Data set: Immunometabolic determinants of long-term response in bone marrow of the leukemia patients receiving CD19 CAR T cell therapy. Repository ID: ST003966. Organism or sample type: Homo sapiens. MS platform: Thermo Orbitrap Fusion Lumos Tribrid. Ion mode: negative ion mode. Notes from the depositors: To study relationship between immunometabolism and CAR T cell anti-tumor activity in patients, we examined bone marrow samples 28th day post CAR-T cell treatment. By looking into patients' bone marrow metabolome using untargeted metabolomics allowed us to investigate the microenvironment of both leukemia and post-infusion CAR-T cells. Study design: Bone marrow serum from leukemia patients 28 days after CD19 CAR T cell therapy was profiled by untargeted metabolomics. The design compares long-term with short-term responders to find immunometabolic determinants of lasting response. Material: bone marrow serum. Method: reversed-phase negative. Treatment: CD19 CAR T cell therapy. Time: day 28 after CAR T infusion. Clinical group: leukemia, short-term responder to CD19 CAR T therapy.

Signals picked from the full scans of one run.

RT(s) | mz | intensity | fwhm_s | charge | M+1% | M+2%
562 | 553.0501 | 3.5e5 | 39 | - | - | -
562 | 368.9793 | 3.4e5 | 28 | - | - | -
562 | 458.9898 | 3.1e5 | 16 | - | - | -
562 | 121.0444 | 2.9e5 | 8 | - | - | -
562 | 484.9870 | 2.5e5 | 4 | - | - | -
563 | 419.0142 | 8.3e5 | 46 | - | - | -
563 | 491.0149 | 7.8e5 | 48 | - | - | -
563 | 549.0375 | 5.6e5 | 42 | - | - | -
563 | 229.0540 | 5.1e5 | 7 | - | - | -
563 | 481.0497 | 4.0e5 | 46 | - | - | -
563 | 209.0037 | 2.6e5 | 22 | - | - | -
564 | 452.9987 | 9.1e5 | 43 | - | - | -
564 | 465.0549 | 4.4e5 | 59 | - | - | -
564 | 495.0457 | 4.3e5 | 54 | - | - | -
564 | 575.0341 | 3.5e5 | 25 | - | - | -
564 | 366.9831 | 3.0e5 | 6 | - | - | -
564 | 581.0057 | 3.0e5 | 5 | - | - | -
564 | 285.0161 | 2.7e5 | 5 | - | - | -
565 | 427.0022 | 7.9e5 | 54 | - | - | -
565 | 439.0204 | 7.6e5 | 45 | - | - | -
565 | 432.9926 | 7.5e5 | 41 | - | - | -
565 | 269.0023 | 6.6e5 | 87 | - | - | -
565 | 513.0362 | 6.4e5 | 42 | - | - | -
565 | 460.9867 | 3.0e5 | 26 | - | - | -
565 | 464.9987 | 8.7e5 | 38 | - | - | -
565 | 479.0147 | 8.6e5 | 47 | - | - | -
565 | 523.0401 | 5.0e5 | 42 | - | - | -
565 | 571.0407 | 4.8e5 | 38 | - | - | -
565 | 599.0349 | 4.4e5 | 66 | - | - | -
565 | 627.0291 | 3.5e5 | 5 | - | - | -
565 | 505.0496 | 3.3e5 | 33 | - | - | -
565 | 477.0551 | 3.1e5 | 11 | - | - | -
565 | 507.0460 | 2.9e5 | 14 | - | - | -
566 | 463.0396 | 4.8e5 | 56 | - | - | -
566 | 583.0221 | 3.1e5 | 11 | - | - | -
567 | 412.9864 | 4.6e5 | 46 | - | - | -
567 | 524.9989 | 4.6e5 | 46 | - | - | -
567 | 487.0404 | 4.2e5 | 43 | - | - | -
567 | 236.9793 | 2.9e5 | 17 | - | - | -
567 | 327.0249 | 2.6e5 | 6 | - | - | -
567 | 413.2915 | 1.1e6 | 2 | - | - | -
567 | 485.0433 | 3.3e5 | 38 | - | - | -
568 | 178.2989 | 4.1e5 | 4 | - | - | -
568 | 459.0471 | 3.0e5 | 73 | - | - | -
568 | 531.0270 | 8.3e5 | 33 | - | - | -
568 | 525.0369 | 4.8e5 | 44 | - | - | -
568 | 557.0435 | 2.6e5 | 21 | - | - | -
568 | 619.0214 | 2.4e5 | 8 | - | - | -
570 | 489.0176 | 6.8e5 | 46 | - | - | -
570 | 446.9896 | 4.7e5 | 69 | - | - | -
570 | 535.0398 | 4.0e5 | 22 | - | - | -
570 | 306.9823 | 2.8e5 | 12 | - | - | -
570 | 816.5329 | 2.6e5 | 9 | - | - | -
571 | 315.2542 | 9.3e5 | 3 | - | - | -
571 | 515.0336 | 4.9e5 | 51 | - | - | -
571 | 470.9891 | 4.7e5 | 40 | - | - | -
571 | 617.0253 | 3.5e5 | 14 | - | - | -
571 | 607.0223 | 2.9e5 | 4 | - | - | -
571 | 621.0384 | 2.7e5 | 4 | - | - | -
572 | 591.3544 | 1.1e6 | 4 | 1 | 41 | -
572 | 457.0113 | 8.0e5 | 44 | - | - | -
572 | 178.2959 | 7.7e5 | 11 | - | - | -
572 | 451.0207 | 7.4e5 | 47 | - | - | -
572 | 248.9960 | 6.0e5 | 78 | - | - | -
572 | 364.9854 | 4.5e5 | 60 | - | - | -
572 | 547.0018 | 4.2e5 | 56 | - | - | -
572 | 547.0401 | 3.4e5 | 18 | - | - | -
572 | 529.0677 | 3.0e5 | 7 | - | - | -
572 | 615.0469 | 2.5e5 | 5 | - | - | -
573 | 485.0048 | 8.7e5 | 37 | - | - | -
573 | 437.0050 | 8.2e5 | 47 | - | - | -
573 | 469.0113 | 8.2e5 | 45 | - | - | -
573 | 533.0245 | 5.0e5 | 62 | - | - | -
573 | 503.0336 | 4.9e5 | 38 | - | - | -
573 | 538.9959 | 4.2e5 | 20 | - | - | -
573 | 573.0183 | 4.0e5 | 33 | - | - | -
573 | 567.0079 | 3.9e5 | 56 | - | - | -
573 | 436.9866 | 3.9e5 | 48 | - | - | -
573 | 595.0223 | 3.7e5 | 6 | - | - | -
573 | 504.9927 | 3.4e5 | 40 | - | - | -
573 | 555.0468 | 3.2e5 | 17 | - | - | -
573 | 603.0091 | 3.1e5 | 8 | - | - | -
573 | 719.5353 | 6.1e5 | 71 | - | - | -
573 | 527.0520 | 4.1e5 | 13 | - | - | -
573 | 197.0031 | 2.6e5 | 15 | - | - | -
573 | 243.0056 | 2.6e5 | 4 | - | - | -
573 | 368.9793 | 2.5e5 | 3 | - | - | -
573 | 474.9826 | 2.4e5 | 5 | - | - | -
574 | 593.0252 | 3.1e5 | 16 | - | - | -
574 | 479.3380 | 7.4e5 | 4 | - | - | -
574 | 497.0430 | 3.8e5 | 58 | - | - | -
574 | 313.2386 | 3.3e5 | 14 | - | - | -
575 | 342.9825 | 2.8e5 | 8 | - | - | -
575 | 487.0019 | 7.0e5 | 49 | - | - | -
575 | 422.9899 | 4.3e5 | 48 | - | - | -
575 | 749.5736 | 3.1e5 | 8 | - | - | -
576 | 474.2628 | 1.0e6 | 3 | - | - | -
576 | 371.1897 | 7.9e5 | 14 | - | - | -
576 | 242.9866 | 6.4e5 | 46 | - | - | -
576 | 537.0378 | 3.7e5 | 68 | - | - | -
577 | 291.1603 | 1.0e6 | 2 | - | - | -
577 | 497.0052 | 8.0e5 | 48 | - | - | -
577 | 482.9891 | 4.4e5 | 38 | - | - | -
577 | 450.9831 | 3.6e5 | 34 | - | - | -
577 | 579.0081 | 3.3e5 | 9 | - | - | -
577 | 525.0559 | 4.0e5 | 53 | - | - | -
578 | 516.9928 | 2.4e5 | 6 | - | - | -
578 | 535.0018 | 4.8e5 | 42 | - | - | -
578 | 458.9892 | 4.7e5 | 42 | - | - | -
578 | 555.0466 | 4.0e5 | 13 | - | - | -
578 | 565.0315 | 3.5e5 | 57 | - | - | -
578 | 529.0673 | 3.4e5 | 8 | - | - | -
578 | 591.0279 | 3.4e5 | 34 | - | - | -
578 | 471.0459 | 3.3e5 | 19 | - | - | -
578 | 557.0050 | 3.3e5 | 69 | - | - | -
578 | 494.9892 | 3.3e5 | 28 | - | - | -
578 | 595.0218 | 3.2e5 | 7 | - | - | -
578 | 629.0247 | 2.8e5 | 13 | - | - | -
578 | 378.9821 | 2.8e5 | 2 | - | - | -
578 | 331.0198 | 2.6e5 | 9 | - | - | -
578 | 559.0017 | 2.6e5 | 15 | - | - | -
579 | 527.1938 | 1.2e6 | 2 | - | - | -
579 | 512.2995 | 1.2e6 | 4 | - | - | -
579 | 454.9956 | 6.5e5 | 38 | - | - | -
579 | 526.3516 | 4.6e5 | 14 | - | - | -
579 | 514.9955 | 4.5e5 | 42 | - | - | -
579 | 545.0431 | 4.5e5 | 54 | - | - | -
579 | 551.0150 | 4.3e5 | 68 | - | - | -
579 | 390.9824 | 3.5e5 | 23 | - | - | -
579 | 143.0714 | 3.1e5 | 13 | - | - | -
579 | 557.0627 | 2.8e5 | 15 | - | - | -
579 | 372.1429 | 2.7e5 | 7 | - | - | -
579 | 591.0480 | 2.6e5 | 8 | - | - | -
579 | 587.0349 | 2.6e5 | 6 | - | - | -
579 | 129.0557 | 2.5e5 | 38 | - | - | -
580 | 581.0443 | 3.9e5 | 59 | - | - | -
580 | 593.0246 | 2.6e5 | 15 | - | - | -
580 | 595.3197 | 7.3e5 | 3 | - | - | -
580 | 518.9894 | 2.7e5 | 22 | - | - | -
581 | 380.2571 | 6.6e5 | 4 | - | - | -
581 | 435.3121 | 4.6e5 | 2 | - | - | -
581 | 553.0310 | 4.3e5 | 48 | - | - | -
581 | 526.9956 | 4.3e5 | 31 | - | - | -
581 | 178.2981 | 6.6e5 | 24 | - | - | -
581 | 502.9954 | 5.1e5 | 42 | - | - | -
581 | 563.0535 | 3.3e5 | 29 | - | - | -
581 | 617.0250 | 2.9e5 | 6 | - | - | -
581 | 426.9830 | 2.9e5 | 19 | - | - | -
582 | 569.0439 | 2.4e5 | 4 | - | - | -
583 | 638.3316 | 6.4e5 | 2 | - | - | -
583 | 271.2278 | 4.1e5 | 4 | - | - | -
583 | 571.0210 | 3.6e5 | 46 | - | - | -
583 | 528.2639 | 1.3e6 | 14 | - | - | -
583 | 654.3035 | 4.8e5 | 2 | - | - | -
583 | 573.0372 | 3.7e5 | 61 | - | - | -
583 | 497.0610 | 3.2e5 | 37 | - | - | -
583 | 774.5856 | 3.1e5 | 16 | - | - | -
583 | 743.5432 | 2.9e5 | 4 | - | - | -
583 | 340.9852 | 2.7e5 | 8 | - | - | -
583 | 607.0220 | 2.7e5 | 5 | - | - | -
583 | 627.0287 | 2.5e5 | 4 | - | - | -
584 | 339.2000 | 7.9e5 | 46 | - | - | -
584 | 294.9823 | 3.7e5 | 26 | - | - | -
584 | 402.9833 | 2.1e5 | 5 | - | - | -
585 | 777.5487 | 6.1e5 | 73 | 1 | 37 | -
585 | 342.9827 | 2.9e5 | 8 | - | - | -
586 | 529.2669 | 3.8e5 | 12 | - | - | -
586 | 231.0054 | 2.8e5 | 35 | - | - | -
587 | 497.2888 | 5.0e5 | 2 | - | - | -
587 | 536.9987 | 2.8e5 | 7 | - | - | -
587 | 283.0797 | 8.5e5 | 3 | - | - | -
587 | 624.2045 | 7.9e5 | 2 | - | - | -
587 | 621.0379 | 2.5e5 | 5 | - | - | -
587 | 527.0519 | 2.4e5 | 8 | - | - | -
587 | 481.0496 | 2.3e5 | 4 | - | - | -
588 | 592.2662 | 1.5e6 | 3 | - | - | -
588 | 580.2869 | 3.6e5 | 3 | - | - | -
588 | 583.0212 | 3.1e5 | 17 | - | - | -
588 | 173.9262 | 2.7e5 | 5 | - | - | -
588 | 192.9894 | 2.3e5 | 5 | - | - | -
589 | 245.1030 | 3.0e5 | 15 | - | - | -
589 | 771.5716 | 3.0e5 | 31 | - | - | -
589 | 209.0038 | 2.5e5 | 5 | - | - | -
589 | 507.0457 | 2.4e5 | 5 | - | - | -
589 | 502.2934 | 6.2e5 | 5 | - | - | -
590 | 414.9830 | 2.8e5 | 21 | - | - | -
590 | 148.9390 | 2.7e5 | 18 | - | - | -
590 | 474.9635 | 4.3e5 | 3 | - | - | -
591 | 573.0180 | 3.3e5 | 22 | - | - | -
591 | 600.2041 | 9.4e5 | 2 | - | - | -
592 | 496.3047 | 5.9e5 | 2 | - | - | -
592 | 383.2802 | 4.7e5 | 7 | - | - | -
592 | 687.5447 | 4.5e5 | 72 | - | - | -
592 | 762.5083 | 3.5e5 | 36 | - | - | -
592 | 497.0608 | 2.6e5 | 4 | - | - | -
592 | 516.9925 | 2.6e5 | 12 | - | - | -
592 | 557.0431 | 2.1e5 | 6 | - | - | -
592 | 331.0196 | 2.4e5 | 10 | - | - | -
593 | 578.2042 | 6.9e5 | 3 | - | - | -
593 | 307.0186 | 2.5e5 | 3 | - | - | -
